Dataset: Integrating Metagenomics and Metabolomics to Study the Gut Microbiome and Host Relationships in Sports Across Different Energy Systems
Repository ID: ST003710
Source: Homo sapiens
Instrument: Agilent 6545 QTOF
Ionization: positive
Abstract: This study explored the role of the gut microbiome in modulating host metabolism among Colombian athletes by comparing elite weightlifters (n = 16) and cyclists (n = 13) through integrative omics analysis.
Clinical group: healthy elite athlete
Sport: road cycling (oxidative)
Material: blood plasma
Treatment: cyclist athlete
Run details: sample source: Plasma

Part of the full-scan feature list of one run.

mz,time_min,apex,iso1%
431.087,17.69,1.8e3,-
840.602,17.69,1.8e3,-
801.540,17.69,1.5e3,-
773.654,17.70,3.0e3,-
865.518,17.70,2.2e3,-
830.623,17.70,2.1e3,-
703.511,17.70,2.0e3,-
944.468,17.70,1.8e3,-
946.471,17.70,1.8e3,-
754.652,17.70,1.7e3,-
506.106,17.72,6.5e3,52
371.103,17.72,5.2e3,-
298.365,17.72,2.9e3,-
297.083,17.72,2.8e3,-
873.545,17.72,2.5e3,-
652.626,17.72,2.5e3,-
221.085,17.74,7.4e3,24
223.064,17.74,4.5e3,-
822.601,17.74,4.3e3,-
799.603,17.74,4.1e3,-
557.095,17.74,3.2e3,-
225.042,17.74,2.6e3,-
802.574,17.74,1.9e3,-
777.581,17.74,1.8e3,-
559.094,17.74,1.5e3,-
147.066,17.75,7.0e3,-
299.062,17.75,3.5e3,-
681.494,17.75,3.5e3,80
920.456,17.75,3.5e3,-
753.564,17.75,2.5e3,-
876.567,17.75,2.3e3,-
541.120,17.75,1.7e3,-
341.018,17.77,8.9e3,37
790.621,17.77,7.9e3,-
149.059,17.77,3.5e3,-
814.573,17.77,2.9e3,-
207.032,17.77,2.7e3,-
326.966,17.77,2.4e3,-
712.546,17.77,2.2e3,-
723.540,17.77,2.2e3,-
413.268,17.77,2.1e3,-
840.587,17.77,2.0e3,-
874.555,17.77,2.0e3,-
755.608,17.77,1.9e3,-
850.665,17.77,1.8e3,-
795.516,17.77,1.8e3,-
846.637,17.77,1.6e3,-
790.692,17.77,1.6e3,-
765.559,17.79,3.6e3,-
872.541,17.79,3.5e3,-
771.639,17.79,3.5e3,-
823.600,17.79,2.7e3,-
825.616,17.79,2.3e3,57
720.555,17.79,2.2e3,-
177.112,17.79,2.0e3,-
824.556,17.80,7.8e3,50
823.639,17.80,2.7e3,-
799.634,17.80,2.4e3,-
674.512,17.80,2.4e3,-
844.525,17.80,2.1e3,-
776.609,17.80,2.1e3,-
812.731,17.80,2.0e3,-
813.725,17.80,1.9e3,-
754.613,17.80,1.9e3,-
722.539,17.80,1.9e3,-
734.618,17.80,1.8e3,-
796.733,17.80,1.6e3,-
659.482,17.82,6.8e3,75
821.582,17.82,2.3e3,-
767.690,17.82,2.1e3,-
733.613,17.82,2.1e3,-
728.525,17.82,1.7e3,-
312.326,17.84,5.8e3,-
791.619,17.84,3.3e3,-
835.661,17.84,2.5e3,-
281.248,17.84,2.4e3,-
846.537,17.84,2.4e3,-
801.534,17.84,2.3e3,-
819.652,17.84,2.0e3,-
844.626,17.84,1.8e3,-
121.064,17.85,3.0e3,-
826.561,17.85,2.4e3,-
467.102,17.85,2.4e3,-
779.580,17.85,2.2e3,-
818.669,17.85,2.0e3,-
801.619,17.85,1.7e3,-
731.658,17.85,1.7e3,-
798.604,17.87,5.3e3,-
889.525,17.87,2.7e3,-
674.506,17.87,2.4e3,-
793.650,17.87,2.1e3,-
706.585,17.87,1.9e3,-
845.526,17.87,1.7e3,-
741.560,17.87,1.6e3,-
703.215,17.89,8.5e3,63
445.121,17.89,8.2e3,-
84.946,17.89,7.2e3,-
706.540,17.89,5.3e3,65
446.121,17.89,4.4e3,-
800.034,17.89,4.1e3,107
79.939,17.89,2.9e3,-
800.578,17.89,2.5e3,-
447.119,17.89,2.5e3,-
585.376,17.89,2.1e3,-
840.631,17.89,2.0e3,-
699.546,17.89,1.9e3,-
891.524,17.89,1.8e3,-
860.499,17.90,8.6e3,68
886.503,17.90,7.9e3,67
75.954,17.90,3.0e3,-
90.933,17.90,2.9e3,-
798.660,17.90,2.7e3,-
952.483,17.90,2.6e3,-
899.497,17.90,2.2e3,-
724.533,17.90,2.1e3,-
910.511,17.90,1.9e3,-
872.496,17.90,1.7e3,-
870.504,17.90,1.6e3,-
721.584,17.90,1.5e3,-
864.499,17.92,3.7e3,-
813.042,17.92,2.7e3,102
336.327,17.92,2.5e3,-
719.580,17.92,2.0e3,-
1010.429,17.92,2.0e3,-
748.613,17.92,1.9e3,-
575.505,17.92,1.8e3,-
870.517,17.92,1.8e3,-
722.580,17.92,1.6e3,-
151.871,17.93,2.8e3,-
86.942,17.93,2.7e3,-
1034.427,17.93,2.7e3,69
890.517,17.93,2.5e3,-
728.557,17.93,2.2e3,-
494.713,17.93,2.0e3,-
493.714,17.93,1.9e3,-
77.950,17.93,1.8e3,-
898.468,17.93,1.7e3,-
108.943,17.93,1.4e3,-
118.967,17.95,4.2e3,-
133.086,17.95,4.0e3,-
812.033,17.95,3.0e3,-
91.940,17.95,2.9e3,-
109.101,17.95,2.5e3,-
192.858,17.95,2.1e3,-
1008.425,17.95,2.0e3,-
802.046,17.95,1.9e3,-
150.864,17.95,1.9e3,-
121.101,17.95,1.7e3,-
117.959,17.95,1.7e3,-
874.001,17.95,1.7e3,116
751.554,17.95,1.6e3,-
87.937,17.97,6.1e3,-
98.972,17.97,5.9e3,-
252.858,17.97,5.1e3,-
812.544,17.97,4.3e3,-
799.030,17.97,3.6e3,150
337.168,17.97,3.3e3,-
799.563,17.97,3.1e3,-
148.868,17.97,2.8e3,-
485.359,17.97,2.6e3,-
504.345,17.97,2.5e3,-
954.485,17.97,1.9e3,-
740.558,17.97,1.8e3,-
243.884,17.97,1.7e3,-
526.329,17.97,1.7e3,-
629.380,17.97,1.6e3,-
793.045,17.97,1.6e3,-
119.087,17.97,1.5e3,-
250.863,17.98,6.5e3,-
59.050,17.98,5.0e3,-
863.507,17.98,3.3e3,-
811.031,17.98,3.2e3,-
115.964,17.98,3.2e3,-
798.632,17.98,3.2e3,-
361.167,17.98,2.6e3,-
139.988,17.98,2.5e3,-
1032.426,17.98,2.5e3,64
215.889,17.98,2.3e3,-
887.561,17.98,1.8e3,-
126.967,17.98,1.8e3,-
479.334,18.00,3.8e3,-
99.967,18.00,3.3e3,-
324.791,18.00,2.3e3,-
801.548,18.00,2.0e3,-
339.164,18.00,1.7e3,-
719.537,18.00,1.7e3,-
875.509,18.00,1.4e3,-
59.931,18.02,6.8e3,-
149.875,18.02,2.6e3,-
801.037,18.02,2.5e3,-
599.504,18.02,2.1e3,-
726.542,18.02,1.5e3,-
892.512,18.02,1.5e3,-
74.938,18.03,3.4e3,-
73.930,18.03,2.0e3,-
925.502,18.03,1.8e3,-
909.514,18.03,1.7e3,-
861.543,18.03,1.4e3,-
858.527,18.03,1.4e3,-
900.502,18.03,1.4e3,-
866.500,18.05,2.7e3,-
100.968,18.05,2.0e3,-
902.484,18.05,2.0e3,-
502.330,18.07,4.5e3,37
93.956,18.07,2.8e3,-
868.503,18.07,2.5e3,-
901.486,18.07,1.5e3,-
844.515,18.07,1.4e3,-
842.498,18.07,1.3e3,-
799.575,18.08,2.1e3,-
748.598,18.08,1.7e3,-
141.114,18.08,1.4e3,-
150.026,18.08,1.3e3,-
68.983,18.10,3.4e3,-
62.929,18.10,2.5e3,-
923.497,18.10,2.5e3,-
826.548,18.10,2.2e3,-
103.955,18.10,1.8e3,-
878.487,18.10,1.8e3,-
773.656,18.10,1.6e3,-
877.480,18.10,1.5e3,-
95.951,18.10,1.5e3,-
82.938,18.10,1.3e3,-
661.529,18.12,3.3e3,-
867.503,18.12,2.1e3,-
850.543,18.12,2.1e3,72
506.361,18.12,2.0e3,-
868.516,18.13,2.0e3,-
83.938,18.13,1.7e3,-
132.102,18.13,1.6e3,-
782.054,18.13,1.4e3,-
571.430,18.15,5.7e3,59
859.500,18.15,2.6e3,-
102.092,18.15,2.6e3,-
840.486,18.15,1.8e3,75
121.029,18.15,1.7e3,-
222.113,18.15,1.6e3,-
866.525,18.15,1.5e3,-
105.070,18.15,1.4e3,-
352.340,18.15,1.3e3,-
184.087,18.15,1.3e3,-
773.629,18.17,1.8e3,-
114.091,18.17,1.6e3,-
878.509,18.17,1.5e3,-
73.930,18.17,1.2e3,-
864.487,18.18,4.3e3,72
303.217,18.18,1.8e3,-
67.999,18.18,1.6e3,-
224.128,18.20,3.5e3,-
410.762,18.20,2.4e3,-
102.947,18.20,2.2e3,-
137.964,18.20,1.7e3,-
343.195,18.20,1.4e3,-
398.761,18.20,1.3e3,-
319.194,18.22,2.0e3,-
135.117,18.22,1.7e3,-
874.469,18.22,1.6e3,-
77.039,18.22,1.6e3,-
92.903,18.22,1.3e3,-
107.049,18.23,3.1e3,-
619.491,18.23,1.5e3,-
101.949,18.25,2.9e3,-
75.936,18.25,2.2e3,-
76.943,18.25,2.1e3,-
114.948,18.25,1.6e3,-
80.940,18.26,4.6e3,-
96.938,18.26,3.8e3,-
284.296,18.26,1.8e3,-
105.033,18.26,1.3e3,-
75.954,18.28,1.7e3,-
89.907,18.28,1.4e3,-
885.445,18.28,1.4e3,-
769.558,18.28,1.3e3,-
156.890,18.30,3.1e3,-
67.935,18.30,2.8e3,-
842.522,18.30,1.3e3,-
549.416,18.31,1.4e3,-
91.931,18.31,1.4e3,-
886.522,18.31,1.3e3,-
184.885,18.31,1.3e3,-
909.437,18.33,1.8e3,54
99.935,18.33,1.8e3,-
99.925,18.35,4.0e3,-
84.938,18.35,3.4e3,-
908.439,18.36,1.3e3,-
83.951,18.38,1.3e3,-
80.993,18.40,1.4e3,-
866.496,18.40,1.3e3,-
140.951,18.41,2.6e3,-
907.436,18.41,2.1e3,-
917.463,18.41,1.3e3,-
302.019,18.43,7.9e3,17
346.009,18.43,2.5e3,24
243.006,18.43,2.5e3,-
549.919,18.45,1.3e3,-
92.901,18.45,1.3e3,-
83.930,18.46,1.9e3,-
112.099,18.48,2.9e3,-
73.938,18.48,1.6e3,-
85.954,18.50,1.3e3,-
400.936,18.58,1.7e3,-
372.942,18.64,1.4e3,-
72.954,18.68,6.3e3,-
101.940,18.68,2.9e3,-
96.961,18.83,2.5e3,-
406.791,18.83,2.1e3,-
525.713,18.84,2.3e3,-
570.710,18.86,1.3e3,-
262.857,18.88,1.9e3,-
319.794,18.88,1.6e3,-
122.054,18.88,1.4e3,-
424.831,18.89,2.4e3,-
81.947,18.89,2.1e3,-
471.795,18.89,1.9e3,-
409.787,18.89,1.7e3,-
451.789,18.91,4.0e3,-
307.798,18.91,1.3e3,-
88.941,18.92,2.2e3,-
597.643,18.92,1.3e3,-
364.790,18.94,1.6e3,-
86.945,18.94,1.5e3,-
70.950,18.96,1.4e3,-
642.640,18.96,1.3e3,-
128.951,18.97,8.6e3,8
512.820,18.97,1.3e3,-
318.792,18.99,8.1e3,-
312.802,18.99,2.3e3,-
160.862,18.99,1.9e3,-
100.932,19.01,3.2e3,-
379.784,19.01,1.9e3,-
108.914,19.01,1.7e3,-
217.859,19.02,2.1e3,-
190.888,19.02,1.5e3,-
90.904,19.04,1.9e3,-
89.966,19.04,1.5e3,-
236.878,19.04,1.4e3,-
235.870,19.06,4.3e3,-
69.934,19.06,3.5e3,-
137.964,19.06,1.3e3,-
88.982,19.06,1.2e3,-
71.940,19.07,7.8e3,-
89.950,19.07,2.7e3,-
296.808,19.07,1.4e3,-
316.796,19.09,2.3e3,-
244.867,19.09,1.5e3,-
470.811,19.09,1.2e3,-
130.966,19.11,3.7e3,-
131.974,19.11,1.9e3,-
347.817,19.11,1.3e3,-
90.974,19.12,2.5e3,-
361.793,19.12,2.3e3,-
90.957,19.14,4.6e3,-
143.859,19.14,2.9e3,-
409.789,19.14,1.5e3,-
285.814,19.14,1.4e3,-
379.833,19.17,1.8e3,-
111.968,19.17,1.7e3,-
159.854,19.19,1.4e3,-
117.935,19.21,6.1e3,-
118.943,19.22,5.4e3,-
177.885,19.22,1.3e3,-
196.883,19.25,3.1e3,-
159.874,19.25,1.5e3,-
121.064,19.27,1.2e3,-
103.939,19.29,2.4e3,-
480.716,19.30,1.9e3,-
74.945,19.30,1.9e3,-
70.958,19.32,1.8e3,-
141.958,19.32,1.4e3,-
334.787,19.32,1.4e3,-
87.944,19.34,2.6e3,-
102.013,19.34,1.4e3,-
251.809,19.35,2.4e3,-
87.935,19.35,1.4e3,-
279.805,19.35,1.4e3,-
150.926,19.35,1.3e3,-
102.091,19.37,1.5e3,-
55.943,19.42,2.0e3,-
180.887,19.42,1.9e3,-
177.884,19.42,1.8e3,-
161.870,19.44,6.2e3,-
122.964,19.44,2.5e3,-
74.953,19.44,2.4e3,-
480.766,19.44,2.2e3,-
81.963,19.44,1.7e3,-
230.890,19.44,1.3e3,-
81.946,19.45,3.8e3,-
197.890,19.45,2.2e3,-
207.875,19.45,1.6e3,-
247.864,19.45,1.5e3,-
195.875,19.45,1.5e3,-
179.880,19.47,7.6e3,-
334.836,19.47,2.5e3,-
97.933,19.47,2.4e3,-
144.867,19.47,2.4e3,-
74.936,19.47,2.3e3,-
109.944,19.47,2.1e3,-
53.939,19.47,1.7e3,-
190.898,19.47,1.4e3,-
172.862,19.49,7.9e3,-
